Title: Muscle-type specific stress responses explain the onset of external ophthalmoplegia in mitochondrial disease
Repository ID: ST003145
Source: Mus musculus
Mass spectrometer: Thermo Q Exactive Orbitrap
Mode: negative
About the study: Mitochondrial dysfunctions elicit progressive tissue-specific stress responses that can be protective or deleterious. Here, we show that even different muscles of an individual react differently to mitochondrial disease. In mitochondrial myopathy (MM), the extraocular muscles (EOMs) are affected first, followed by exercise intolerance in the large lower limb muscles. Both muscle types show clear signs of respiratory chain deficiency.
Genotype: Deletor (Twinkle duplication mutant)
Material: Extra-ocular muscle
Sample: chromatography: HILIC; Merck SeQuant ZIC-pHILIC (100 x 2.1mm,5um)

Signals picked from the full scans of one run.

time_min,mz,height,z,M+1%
7.98,60.997,1.6e6,-,-
7.98,267.058,7.9e5,-,-
7.98,136.028,5.2e5,-,-
7.98,266.959,4.6e5,-,-
7.98,459.100,3.3e5,-,-
8.00,61.006,5.4e6,-,-
8.00,148.044,3.1e6,1,8
8.00,267.062,6.4e5,-,-
8.00,117.020,2.2e5,-,-
8.04,163.061,1.9e6,1,10
8.04,137.036,1.6e6,-,-
8.04,89.002,1.5e5,-,-
8.12,467.119,9.1e5,-,-
8.12,399.083,5.9e5,-,-
8.16,391.065,4.7e5,-,-
8.20,200.041,7.3e5,-,-
8.20,199.170,2.7e5,-,-
8.22,60.942,4.7e5,-,-
8.23,269.248,2.6e5,-,-
8.25,61.006,2.8e6,-,-
8.27,171.066,1.0e6,-,-
8.29,129.092,1.6e5,-,-
8.31,351.071,3.7e5,-,-
8.35,60.021,2.8e5,-,-
8.37,203.083,3.9e6,1,14
8.37,59.985,3.2e5,-,-
8.39,152.996,1.2e6,-,-
8.41,199.170,2.2e5,-,-
8.43,60.998,1.7e6,-,-
8.43,136.040,5.0e5,-,-
8.43,303.060,3.6e5,-,-
8.43,201.077,2.7e5,-,-
8.45,86.025,2.2e5,-,-
8.47,61.005,5.5e6,-,-
8.49,152.023,4.0e5,-,-
8.49,419.107,3.7e5,-,-
8.53,343.054,2.4e5,-,-
8.55,163.061,1.9e6,-,-
8.58,93.045,3.9e5,-,-
8.58,60.021,2.8e5,-,-
8.60,175.072,3.4e5,-,-
8.62,222.098,3.5e5,-,-
8.64,86.025,4.1e5,-,-
8.64,87.045,3.1e5,-,-
8.68,61.006,5.4e6,-,-
8.68,199.170,2.7e5,-,-
8.68,72.009,2.6e5,-,-
8.68,143.071,2.3e5,-,-
8.70,105.020,7.3e5,-,-
8.70,196.029,5.7e5,-,-
8.72,112.052,6.8e5,-,-
8.72,80.965,5.8e5,-,-
8.72,216.099,2.6e5,-,-
8.72,110.036,2.3e5,-,-
8.74,242.078,2.7e6,1,11
8.74,59.997,2.6e5,-,-
8.74,149.045,1.7e5,-,-
8.76,187.098,1.0e6,-,-
8.78,88.041,4.7e5,-,-
8.78,171.066,2.4e5,-,-
8.82,243.062,7.6e5,-,-
8.84,73.029,2.0e5,-,-
8.86,171.139,3.1e5,-,-
8.86,129.092,2.6e5,-,-
8.88,62.013,2.4e5,-,-
8.90,149.046,2.5e5,-,-
8.92,166.054,1.7e6,-,-
8.92,115.040,4.0e5,-,-
8.92,222.098,2.9e5,-,-
8.94,272.944,3.7e5,-,-
8.94,217.108,3.0e5,-,-
8.94,241.217,1.8e5,-,-
8.98,205.083,2.8e5,-,-
8.99,116.072,4.9e6,-,-
8.99,80.917,7.8e5,-,-
9.01,60.990,1.5e6,-,-
9.01,78.919,8.2e5,-,-
9.01,142.917,4.2e5,-,-
9.03,140.919,3.1e5,-,-
9.03,190.036,1.7e5,-,-
9.05,270.946,2.6e5,-,-
9.05,166.018,2.4e5,-,-
9.07,269.248,2.6e5,-,-
9.07,143.046,2.4e5,-,-
9.11,215.092,3.3e5,-,-
9.13,784.154,4.8e5,-,-
9.15,169.098,1.6e5,-,-
9.17,240.040,4.5e5,-,-
9.17,143.071,2.1e5,-,-
9.19,253.093,2.4e5,-,-
9.21,216.088,4.7e5,-,-
9.21,213.078,3.0e5,-,-
9.23,168.078,5.4e5,-,-
9.27,135.030,3.2e6,-,-
9.31,90.972,2.8e5,-,-
9.31,252.066,2.1e5,-,-
9.31,256.059,2.0e5,-,-
9.33,59.985,3.0e5,-,-
9.34,203.092,1.8e5,-,-
9.36,151.061,8.3e5,-,-
9.36,283.068,5.1e5,-,-
9.38,189.035,4.6e5,-,-
9.40,114.056,2.9e6,-,-
9.40,208.986,3.9e5,-,-
9.40,134.895,3.1e5,-,-
9.40,91.029,1.4e5,-,-
9.42,187.038,1.2e6,-,-
9.42,287.052,1.0e6,-,-
9.42,74.025,2.0e5,-,-
9.44,226.996,1.8e6,-,-
9.44,181.029,1.2e6,-,-
9.44,163.025,3.5e5,-,-
9.44,132.868,3.4e5,-,-
9.44,192.023,3.4e5,-,-
9.44,226.012,3.0e5,-,-
9.44,217.108,2.5e5,-,-
9.44,187.109,1.9e5,-,-
9.44,210.983,1.4e5,-,-
9.46,60.990,1.8e6,-,-
9.46,228.993,6.4e5,-,-
9.46,136.892,2.1e5,-,-
9.48,60.981,5.1e6,-,-
9.48,282.084,1.7e6,1,17
9.48,173.082,1.1e6,-,-
9.48,206.031,1.8e5,-,-
9.50,335.098,1.6e5,-,-
9.54,98.967,5.5e6,-,-
9.54,318.061,6.1e5,-,-
9.54,174.041,2.8e5,-,-
9.56,180.067,5.2e6,1,12
9.56,164.039,5.8e5,-,-
9.56,197.022,4.8e5,-,-
9.56,82.954,1.8e5,-,-
9.56,216.043,1.6e5,-,-
9.58,377.059,5.9e5,-,-
9.60,173.009,1.2e6,-,-
9.60,303.058,5.5e5,-,-
9.60,211.001,3.7e5,-,-
9.60,149.046,3.3e5,-,-
9.60,250.982,2.2e5,-,-
9.60,319.241,1.3e5,-,-
9.62,335.049,2.6e6,1,9
9.62,359.048,6.0e5,-,-
9.62,413.071,4.1e5,-,-
9.62,168.018,3.1e5,-,-
9.62,70.946,2.8e5,-,-
9.64,201.077,5.1e5,-,-
9.64,72.993,1.2e5,-,-
9.66,209.030,7.5e5,-,-
9.66,203.092,3.8e5,-,-
9.66,246.057,3.2e5,-,-
9.66,202.998,3.1e5,-,-
9.68,245.043,3.6e6,1,10
9.68,154.869,2.2e5,-,-
9.68,143.071,2.0e5,-,-
9.69,165.040,1.5e6,-,-
9.69,117.020,4.6e5,-,-
9.71,196.075,3.3e6,1,9
9.71,146.082,1.9e6,-,-
9.73,145.014,1.1e6,-,-
9.73,191.067,4.5e5,-,-
9.73,236.077,3.1e5,-,-
9.73,129.092,1.4e5,-,-
9.75,222.098,2.5e6,1,10
9.75,215.033,2.4e6,1,9
9.75,101.025,1.7e6,-,-
9.75,179.056,6.9e5,-,-
9.75,194.095,3.6e5,-,-
9.75,247.040,3.2e5,-,-
9.75,152.872,3.2e5,-,-
9.75,230.072,2.8e5,-,-
9.77,139.984,3.1e6,-,-
9.77,220.119,9.3e5,-,-
9.77,173.093,8.3e5,-,-
9.77,158.119,7.9e5,-,-
9.77,99.046,5.0e5,-,-
9.77,71.014,3.5e5,-,-
9.77,119.035,2.8e5,-,-
9.77,89.002,1.6e5,-,-
9.79,213.078,2.0e5,-,-
9.81,141.980,3.5e5,-,-
9.81,128.072,2.3e5,-,-
9.83,131.046,2.8e5,-,-
9.83,103.015,2.5e5,-,-
9.85,60.988,1.8e6,-,-
9.87,73.030,2.6e5,-,-
9.89,383.114,9.0e5,-,-
9.89,199.001,6.9e5,-,-
9.91,572.081,1.9e6,1,24
9.91,285.536,1.1e6,-,-
9.93,166.975,2.8e5,-,-
9.95,87.009,7.3e5,-,-
9.95,72.009,1.9e5,-,-
9.97,429.126,7.1e5,-,-
9.97,129.092,2.2e5,-,-
9.98,60.999,1.0e6,-,-
9.98,270.531,1.3e5,-,-
10.00,542.068,5.1e5,-,-
10.00,89.024,3.6e5,-,-
10.00,131.035,2.4e5,-,-
10.04,308.099,1.5e6,-,-
10.04,290.088,3.0e5,-,-
10.06,135.066,1.6e6,-,-
10.06,211.001,3.9e5,-,-
10.06,91.029,2.3e5,-,-
10.08,74.994,2.1e5,-,-
10.12,195.051,2.4e6,-,-
10.12,299.054,6.9e5,-,-
10.12,215.092,2.3e5,-,-
10.16,90.972,3.1e5,-,-
10.16,179.056,2.7e5,-,-
10.16,217.048,1.9e5,-,-
10.18,479.237,3.8e5,-,-
10.18,203.092,2.7e5,-,-
10.20,159.066,1.3e6,-,-
10.20,181.072,1.3e6,-,-
10.22,397.159,5.1e5,-,-
10.22,187.061,4.1e5,-,-
10.24,60.980,4.5e6,-,-
10.24,157.037,2.3e6,-,-
10.24,297.243,2.5e5,-,-
10.26,60.988,1.7e6,-,-
10.26,147.030,1.1e6,-,-
10.26,84.009,8.5e5,-,-
10.26,213.078,3.1e5,-,-
10.28,60.996,3.8e6,-,-
10.30,165.040,2.3e6,-,-
10.30,60.988,1.8e6,-,-
10.30,282.051,3.7e5,-,-
10.30,429.126,2.6e5,-,-
10.32,74.025,2.3e5,-,-
10.33,72.009,3.6e5,-,-
10.33,306.086,3.2e5,-,-
10.33,143.071,2.1e5,-,-
10.37,126.003,4.6e6,-,-
10.39,165.019,2.2e6,1,13
10.43,124.002,1.3e6,-,-
10.43,126.012,1.2e6,-,-
10.45,197.975,2.4e5,-,-
10.47,60.991,2.9e6,-,-
10.47,124.002,2.2e6,-,-
10.47,121.030,8.7e5,-,-
10.47,60.942,5.2e5,-,-
10.47,156.012,4.0e5,-,-
10.51,60.981,5.3e6,-,-
10.51,129.056,7.6e5,-,-
10.51,102.056,4.6e5,-,-
10.51,125.014,3.4e5,-,-
10.53,346.056,6.6e5,-,-
10.55,124.044,2.4e6,-,-
10.57,124.003,3.4e6,-,-
10.57,123.970,2.4e6,-,-
10.57,124.013,2.4e6,-,-
10.57,124.014,1.5e6,-,-
10.57,169.993,7.1e5,-,-
10.57,683.667,3.8e5,-,-
10.59,374.037,3.5e6,-,-
10.59,83.495,2.6e6,-,-
10.59,749.085,2.5e6,1,44
10.59,60.010,3.9e5,-,-
10.59,55.451,3.4e5,-,-
10.59,248.917,3.4e5,-,-
10.59,72.009,2.9e5,-,-
10.61,624.068,5.6e6,1,19
10.61,125.007,4.5e6,-,-
10.61,543.040,4.4e6,1,17
10.61,125.963,2.1e6,-,-
10.61,93.973,1.7e6,-,-
10.61,171.006,1.3e6,-,-
10.61,151.982,8.1e5,-,-
10.61,55.452,6.0e5,-,-
10.63,318.096,3.1e6,-,-
10.63,668.057,2.5e6,1,18
10.63,381.110,2.5e6,1,12
10.63,506.125,1.1e6,-,-
10.63,256.096,4.4e5,-,-
10.64,79.957,3.9e6,-,-
10.64,124.011,2.8e6,1,16
10.64,174.017,1.6e6,-,-
10.64,293.012,1.3e6,-,-
10.64,793.074,1.1e6,-,-
10.64,60.010,8.2e5,-,-
10.64,150.990,7.0e5,-,-
10.64,123.998,6.3e5,-,-
10.64,124.017,6.2e5,-,-
10.64,376.033,5.7e5,-,-
10.64,795.070,4.2e5,-,-
10.66,124.004,3.3e6,-,-
10.66,418.027,2.2e6,-,-
10.66,420.022,3.6e5,-,-
10.66,156.013,3.0e5,-,-
10.66,60.340,2.2e5,-,-
10.66,128.007,2.2e5,-,-
10.68,88.041,3.2e6,-,-
10.68,125.004,2.2e6,-,-
10.68,300.040,1.8e6,-,-
10.68,250.020,7.1e5,-,-
10.68,631.141,6.0e5,-,-
10.68,123.993,6.0e5,-,-
10.68,123.000,4.4e5,-,-
10.68,319.100,4.0e5,-,-
10.70,124.023,6.6e5,-,-
10.70,123.995,6.4e5,-,-
10.70,169.001,5.3e5,-,-
10.72,111.947,1.8e5,-,-
10.74,175.021,3.1e5,-,-
10.74,114.056,2.6e5,-,-
10.76,505.106,3.3e6,1,18
10.76,630.122,1.4e6,-,-
10.76,755.138,8.3e5,-,-
10.78,556.107,4.6e5,-,-
10.78,316.034,2.7e5,-,-
10.80,304.071,2.0e6,-,-
10.80,179.056,1.1e6,-,-
10.80,113.025,6.0e5,-,-
10.82,431.091,4.5e6,1,15
10.82,511.161,2.8e6,1,17
10.82,131.001,1.6e6,-,-
10.82,263.009,1.2e6,-,-
10.82,636.177,1.2e6,-,-
10.82,380.092,7.3e5,-,-
10.82,143.035,3.2e5,-,-
10.84,152.535,2.0e6,-,-
10.84,188.056,1.4e6,-,-
10.84,642.232,6.0e5,-,-
10.86,386.147,4.9e6,1,14
10.86,145.051,1.4e6,-,-
10.86,517.215,1.1e6,-,-
10.86,101.025,9.0e5,-,-
10.86,119.035,6.0e5,-,-
10.86,773.304,3.1e5,-,-
10.86,89.038,2.7e5,-,-
10.88,161.046,3.3e6,-,-
10.88,255.077,2.6e6,-,-
10.88,130.023,4.2e5,-,-
10.88,173.009,2.9e5,-,-
10.90,60.980,4.3e6,-,-
10.90,228.081,3.8e5,-,-
10.92,310.126,4.9e6,1,13
10.92,195.051,1.5e6,-,-
10.92,654.342,1.4e6,-,-
10.92,523.270,1.3e6,1,20
10.92,648.287,8.9e5,-,-
10.92,779.358,7.4e5,-,-
10.92,568.216,6.0e5,-,-
10.92,88.062,4.9e5,-,-
10.92,262.128,3.3e5,-,-
10.92,237.124,2.7e5,-,-
10.93,325.125,1.7e6,-,-
10.93,538.269,9.2e5,-,-
10.93,669.341,8.9e5,-,-
10.93,156.012,3.7e5,-,-
10.93,175.061,3.6e5,-,-
10.93,62.013,3.5e5,-,-
10.95,407.201,3.4e6,1,13
10.95,276.131,2.9e6,1,13
10.95,131.059,9.1e5,-,-
10.95,270.076,5.2e5,-,-
10.95,88.019,4.1e5,-,-
10.97,324.094,1.3e6,-,-
10.97,71.014,8.3e5,-,-
10.97,146.059,6.2e5,-,-
10.97,88.063,4.2e5,-,-
10.97,130.102,3.5e5,-,-
10.97,388.142,2.4e5,-,-
10.99,60.981,3.7e6,-,-
10.99,291.131,6.4e5,-,-
10.99,125.036,3.9e5,-,-
10.99,125.018,3.8e5,-,-
10.99,91.649,2.0e5,-,-
11.01,131.046,2.7e6,-,-
11.01,127.051,2.5e6,-,-
11.01,242.055,6.7e5,-,-
11.01,108.013,5.9e5,-,-
11.01,243.039,5.8e5,-,-
11.01,257.054,5.6e5,-,-
11.01,277.115,4.0e5,-,-
11.03,112.052,1.4e6,-,-
11.03,408.185,4.4e5,-,-
11.03,145.014,4.1e5,-,-
11.03,373.124,3.6e5,-,-
11.05,128.035,3.9e6,1,10
11.05,78.959,1.6e6,-,-
11.07,271.060,4.9e5,-,-
11.07,59.997,3.4e5,-,-
11.07,269.248,3.3e5,-,-
11.07,258.038,3.0e5,-,-
11.13,174.103,4.5e5,-,-
11.15,114.020,6.0e5,-,-
11.17,61.005,5.6e6,-,-
11.17,130.051,2.7e6,-,-
11.17,272.054,3.8e5,-,-
11.17,115.077,3.7e5,-,-
11.19,175.038,5.5e5,-,-
11.19,182.059,5.4e5,-,-
11.19,313.128,3.5e5,-,-
11.19,58.029,2.5e5,-,-
11.20,244.059,1.7e6,-,-
11.20,87.045,3.0e5,-,-
11.22,300.049,6.3e5,-,-
